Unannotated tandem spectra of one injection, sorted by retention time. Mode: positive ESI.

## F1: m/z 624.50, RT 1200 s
strong (>30%): 184.072 355.069 609.456 610.189 611.183 611.348 612.181 615.440 616.435 617.455 618.456 619.477 620.483
medium (5-30%): 221.082 356.068 357.066 565.246 601.383 601.488 602.401 603.411 604.404 605.350 606.386 607.343 607.443 608.417 609.342 612.362 613.188 613.343 614.428 616.175 619.416 621.444

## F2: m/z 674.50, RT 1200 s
strong (>30%): 184.074
medium (5-30%): 185.076 341.019 429.086 503.298 651.436 653.427 655.380 657.413 658.399 658.521 661.411 662.425 663.423 664.425 665.420 666.367 666.464 667.447 672.479
weak (<5%): 355.070 514.463 638.441 652.415 654.443 659.468 663.170 667.346

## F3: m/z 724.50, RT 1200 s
strong (>30%): 184.073 709.448 713.493 714.500
medium (5-30%): 547.326 654.427 669.283 701.385 701.551 702.456 702.542 703.573 704.438 704.565 705.464 705.559 710.448 711.464 712.467 713.419 714.417 715.496 716.513 717.525 717.620 718.579 719.226 720.363 721.472 722.508

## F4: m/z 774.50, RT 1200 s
strong (>30%): 184.074 758.573 759.578 760.585
medium (5-30%): 185.078 737.450 753.480 761.591 766.569 768.585
weak (<5%): 754.481 770.526

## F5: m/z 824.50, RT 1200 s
strong (>30%): 184.074 804.552 806.561 808.590 809.588 810.607 811.619 820.530 822.543
medium (5-30%): 747.477 761.460 763.463 800.550 801.540 802.579 803.622 805.563 807.558 808.375 812.534 812.616 813.544 813.651 814.415 814.553 815.568 816.586 816.647 817.470 818.594 819.612 821.540

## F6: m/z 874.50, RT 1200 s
strong (>30%): 664.415 673.452 796.528 797.539 798.535 824.556 850.669 851.566 852.572 853.540 854.593 855.504 856.568 857.499 858.567 859.591 860.613 861.473 861.559 862.545 862.958 864.538 864.599 865.525 865.619 866.544 869.542 870.463 870.544 872.573
medium (5-30%): 863.495

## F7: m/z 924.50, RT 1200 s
strong (>30%): 546.345 562.330 563.225 627.527 628.544 692.382 694.369 713.505 796.517 797.547 798.527 810.261 901.577 905.500 906.259 906.605 907.276 907.494 907.704 908.653 909.095 909.636 909.725 911.387 911.520 912.486 913.546 915.462 916.497 917.609 920.537 920.631

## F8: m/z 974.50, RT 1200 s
strong (>30%): 470.567 487.196 493.274 503.304 519.312 521.301 527.326 531.231 541.274 543.282 547.212 562.320 563.348 618.450 713.522 824.534 902.190 906.206 950.655 952.710 953.669 954.705 958.562 958.603 960.130 961.250 962.533 963.488 963.611 964.137 965.494 966.546 966.690 967.468 971.512 971.667

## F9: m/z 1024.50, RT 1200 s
strong (>30%): 519.309 531.272 541.276 542.305 543.303 547.200 557.272 559.274 561.323 563.215 796.520 1001.457 1001.613 1002.561 1003.613 1003.648 1005.481 1005.660 1007.613 1008.654 1009.573 1010.725 1012.704 1013.088 1013.484 1014.676 1016.664 1016.719 1018.500 1018.854 1019.611 1021.439 1022.588

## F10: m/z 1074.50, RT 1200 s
strong (>30%): 575.301 588.350 615.467 714.514 796.535 797.517 942.174 1033.484 1050.619 1051.366 1051.720 1053.559 1053.929 1054.457 1058.539 1059.215 1061.618 1063.636 1066.593 1068.733 1069.524 1069.700 1070.756 1071.645 1072.631 1072.813
medium (5-30%): 567.368 1052.567 1055.479 1055.849 1057.658 1070.871

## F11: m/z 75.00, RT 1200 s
strong (>30%): 59.049
medium (5-30%): 53.002 60.050 60.082 61.038 69.044
weak (<5%): 53.038 58.063 70.063

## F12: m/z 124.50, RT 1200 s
strong (>30%): 58.066 59.050 65.040 118.087 121.030
medium (5-30%): 55.055 57.071 58.031 59.073 61.065 64.926 66.041 67.046 68.982 72.082 73.064 77.038 79.057 80.051 91.056 92.047 93.036 93.058 100.077 103.055 106.065 108.080 109.012 109.071 111.092 114.096 115.054 116.075 119.088 121.102 122.093

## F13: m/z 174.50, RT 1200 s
strong (>30%): 149.024 158.156
medium (5-30%): 55.054 57.070 59.049 65.038 73.066 77.038 91.054 93.065 102.091 105.070 109.063 112.898 115.057 120.084 121.029 130.068 133.068 135.043 135.099 142.991 145.099 149.113 150.027 151.114 152.070 153.069 155.079 158.043 158.098 159.159 160.091 161.103 162.115 170.101

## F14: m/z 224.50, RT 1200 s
strong (>30%): 149.022 159.065 205.158
medium (5-30%): 57.069 69.070 73.063 81.069 91.053 93.069 95.086 105.067 109.101 119.086 121.027 121.101 129.070 133.097 135.119 141.002 145.099 147.113 155.069 163.084 173.084 177.054 177.128 189.143 203.148 206.160 207.162 209.150 213.143 214.092 217.109 219.175 220.178

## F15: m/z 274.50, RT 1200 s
strong (>30%): 149.024
medium (5-30%): 150.027 256.299
weak (<5%): 121.031 205.087

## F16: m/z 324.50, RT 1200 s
strong (>30%): 147.080 211.205 281.249 285.243 303.255 304.299 317.113
medium (5-30%): 57.070 71.086 81.072 95.085 98.986 109.102 111.120 112.895 119.084 163.071 183.103 197.928 207.142 212.220 239.184 282.253 283.182 286.246 291.243 293.246 299.257 300.356 301.141 310.315 313.244 318.122 319.228 321.243 322.240

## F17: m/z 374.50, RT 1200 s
strong (>30%): 149.023 331.264 349.277
medium (5-30%): 112.898 121.101 133.095 163.075 177.128 191.107 197.928 199.923 215.176 227.129 299.159 305.246 313.255 319.264 321.267 323.905 325.259 332.269 333.280 341.093 341.258 345.277 350.280 351.284 355.078 355.262 358.363 359.373 361.281 363.296 367.287 368.313 371.317

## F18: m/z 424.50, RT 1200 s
strong (>30%): 271.156 331.262 347.307 373.276 387.331 389.343 390.344 391.310 393.310 397.298 401.307 403.353 405.237 405.332 406.263 407.266 407.350 409.160 409.318 411.324 413.335 414.338 415.281 419.314 421.325
medium (5-30%): 133.098 161.131 221.156 223.170 355.269 359.295 383.299 410.297 411.155 413.268 422.313

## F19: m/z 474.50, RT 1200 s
strong (>30%): 223.168 391.340 401.331 403.355 411.324 413.337 427.321 429.337 431.351 445.116 445.334 446.333 447.347 448.344 449.361 458.351 459.321 461.325 463.345 464.344 465.356 466.354 467.363
medium (5-30%): 279.233 291.232 341.018 387.327 389.332 405.337 414.341 419.320 432.356 433.352 441.326 450.367 451.341

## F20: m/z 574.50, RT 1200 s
strong (>30%): 184.076 550.391 551.393 559.470 561.494 562.327 567.356
medium (5-30%): 104.107 279.235 532.381 533.384 535.409 550.627 551.638 552.396 555.368 557.365 557.454 558.463 559.303 559.396 560.397 560.484 561.318 562.490 563.210 563.340 564.336 565.346 568.355 569.331 569.432 571.348 572.361

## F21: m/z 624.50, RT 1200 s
strong (>30%): 184.075 355.069 603.420 609.457 610.186 611.181 611.350 612.183 615.441 616.437 617.435 618.444 619.478 620.479
medium (5-30%): 221.084 356.070 357.067 459.279 601.342 601.473 602.423 602.494 604.361 605.329 605.405 606.414 607.374 607.428 608.421 610.456 612.356 613.187 613.415 614.172 619.389 621.428

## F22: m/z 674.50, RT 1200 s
strong (>30%): 184.074
medium (5-30%): 185.078 503.296 651.436 653.424 654.419 655.381 656.389 657.364 660.410 661.412 662.411 663.429 664.446 665.423 666.458 667.446 668.438 670.390
weak (<5%): 341.022 429.095 643.463 652.129 652.409 657.439 659.413 671.483 672.424

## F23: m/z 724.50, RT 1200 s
strong (>30%): 184.074 703.576 709.450 713.494 714.502
medium (5-30%): 177.112 185.082 547.342 588.347 595.222 654.423 673.336 701.405 701.555 702.550 703.438 704.452 704.569 705.443 705.486 708.488 710.444 711.442 712.468 715.497 716.504 717.548 719.563 720.432 720.548 721.490 722.504

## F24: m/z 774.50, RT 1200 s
strong (>30%): 184.075 758.571 759.578 760.584
medium (5-30%): 185.078 737.452 753.475 761.589 762.578 766.571
weak (<5%): 768.588

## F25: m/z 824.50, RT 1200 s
strong (>30%): 184.075 804.542 806.568 807.564 808.585 809.594 810.607 811.614 820.523 821.535 822.536
medium (5-30%): 761.453 762.462 763.475 764.482 765.469 789.490 800.540 802.582 803.536 803.646 805.556 809.507 812.529 812.610 813.621 814.562 815.562 816.568 817.450 817.632 818.575 819.608 821.381 821.625

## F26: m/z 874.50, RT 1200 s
strong (>30%): 583.259 627.493 637.180 655.455 713.488 716.490 737.446 796.505 797.526 798.532 821.506 824.380 850.570 851.546 852.555 853.541 854.593 855.497 855.551 856.488 856.559 856.988 857.552 858.510 859.506 860.580 862.506 862.592 863.441 864.609 865.417 865.602 866.519 868.548 872.444 872.544

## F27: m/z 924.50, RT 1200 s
strong (>30%): 505.324 543.294 562.330 623.494 627.542 636.443 644.430 678.405 810.289 901.508 902.570 903.551 904.515 904.652 904.945 906.298 906.478 906.665 907.545 907.641 908.026 908.244 908.543 908.658 909.280 909.387 909.498 911.242 912.527 913.550 914.581 917.558 920.548 921.419 922.018 922.604

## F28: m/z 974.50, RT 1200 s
strong (>30%): 487.315 525.299 541.269 557.263 563.238 796.514 820.528 916.167 951.628 951.811 952.465 952.680 952.923 953.520 953.651 954.411 954.680 956.889 957.508 958.573 959.549 960.142 961.299 962.570 963.151 963.629 964.508 964.966 965.107 965.499 966.657 968.634 970.472 971.602 972.168

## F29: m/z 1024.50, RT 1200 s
strong (>30%): 541.289 547.222 563.210 565.266 588.350 796.545 944.154 1000.656 1001.685 1006.603 1010.372 1011.398 1012.578 1013.448 1013.672 1016.741 1017.606 1018.311 1018.639 1018.701 1019.558 1019.738 1021.588 1022.591 1022.789
medium (5-30%): 505.370 533.240 1003.554 1003.666 1006.818 1007.455 1009.453 1015.518 1020.674 1020.900 1022.436

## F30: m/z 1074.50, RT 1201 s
strong (>30%): 547.209 551.198 560.283 562.323 588.350 589.334 611.325 656.423 713.486 797.518 823.541 1051.474 1052.734 1053.524 1053.711 1054.872 1057.679 1058.917 1059.517 1064.595 1064.745 1064.964 1065.623 1066.716 1067.665 1068.600 1068.816 1068.949 1070.769 1072.036 1072.650 1072.939

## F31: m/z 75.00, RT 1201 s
strong (>30%): 59.048
medium (5-30%): 53.000 53.038 55.049 61.034 69.043
weak (<5%): 60.051 72.078

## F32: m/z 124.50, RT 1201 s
strong (>30%): 58.064 59.049 65.038 118.085 121.027
medium (5-30%): 51.021 55.053 59.071 60.046 61.028 67.051 70.066 72.080 73.064 77.039 78.035 79.053 80.050 83.083 86.060 91.053 93.031 103.051 109.008 114.090 115.085 119.086 122.095
weak (<5%): 61.063 69.037 81.036 89.058 102.041 109.087 115.055 116.064

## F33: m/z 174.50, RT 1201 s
strong (>30%): 149.021 158.152
medium (5-30%): 55.053 59.048 65.039 91.054 93.064 102.091 106.064 107.051 114.896 119.081 121.026 121.094 128.060 133.063 134.065 135.041 135.084 135.112 136.086 143.080 145.098 146.090 150.027 152.140 158.098 159.153 161.093 162.115 163.038 165.063 168.081 170.098 172.106 172.170

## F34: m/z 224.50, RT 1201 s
strong (>30%): 149.025 205.160
medium (5-30%): 69.071 77.039 91.055 95.084 105.072 119.087 121.033 129.073 133.101 135.118 141.001 145.103 148.064 148.114 159.067 161.099 164.104 165.094 167.102 169.097 173.083 177.057 177.127 195.122 203.145 204.141 206.170 208.174 209.190 214.090 217.108 219.178 220.181 221.154

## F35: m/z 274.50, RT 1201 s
strong (>30%): 149.024
medium (5-30%): 150.027 205.088
weak (<5%): 256.303

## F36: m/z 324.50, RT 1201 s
strong (>30%): 197.927 211.207 285.243 303.254
medium (5-30%): 71.086 81.069 91.055 95.084 112.894 133.100 135.118 147.080 163.075 183.103 199.172 212.226 281.248 282.255 283.180 286.247 287.238 293.874 295.238 299.261 300.355 301.140 304.263 304.302 307.243 310.309 313.263 317.115 317.250 319.237 321.242 321.911

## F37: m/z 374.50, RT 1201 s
strong (>30%): 149.021 199.924 331.263 349.274
medium (5-30%): 129.054 131.084 147.116 163.075 167.033 201.155 227.131 247.203 259.201 295.869 301.238 303.270 313.248 319.265 329.244 332.263 333.276 343.257 347.263 350.277 351.281 351.934 355.243 357.285 358.368 361.280 363.296 365.262 367.290 368.319 370.294 371.301

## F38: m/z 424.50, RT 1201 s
strong (>30%): 133.098 221.154 271.155 331.266 347.318 355.280 373.277 375.315 383.302 387.331 389.342 390.342 391.293 393.315 395.318 397.298 399.316 401.327 403.342 405.239 405.327 406.260 407.283 407.354 409.165 411.173 411.336 413.340 414.334 417.306 419.319 420.319 421.326
medium (5-30%): 149.025 407.250 413.268

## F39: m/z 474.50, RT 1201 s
strong (>30%): 391.346 401.334 403.344 411.328 413.344 427.323 429.339 431.353 441.326 445.335 447.353 449.362 459.311 461.324 463.344 464.345 465.357 466.328 467.373
medium (5-30%): 223.169 279.234 341.020 385.316 387.328 389.346 405.340 409.312 430.343 445.129 446.337 448.354 451.348 455.354 458.349 471.340

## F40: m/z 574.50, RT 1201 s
strong (>30%): 550.385 551.391 559.471 561.482 562.328 567.335
medium (5-30%): 104.107 184.073 279.233 517.387 525.245 532.386 533.386 535.401 550.623 552.394 553.400 555.356 557.267 557.367 557.456 559.383 560.477 561.313 561.409 563.211 563.338 564.330 565.349 568.354 569.327 570.420 571.330 571.430 572.363

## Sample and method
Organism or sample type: Homo sapiens
MS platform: TripleTOF 5600+
Study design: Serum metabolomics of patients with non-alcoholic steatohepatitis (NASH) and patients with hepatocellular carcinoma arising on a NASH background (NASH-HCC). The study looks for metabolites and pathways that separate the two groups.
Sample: material: serum; method: SWATH positive mode; clinical group: NASH without carcinoma
Title: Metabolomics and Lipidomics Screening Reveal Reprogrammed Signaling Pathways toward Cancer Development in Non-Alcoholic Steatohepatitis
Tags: NASH, HCC, Cancer, Metabolomics
Repository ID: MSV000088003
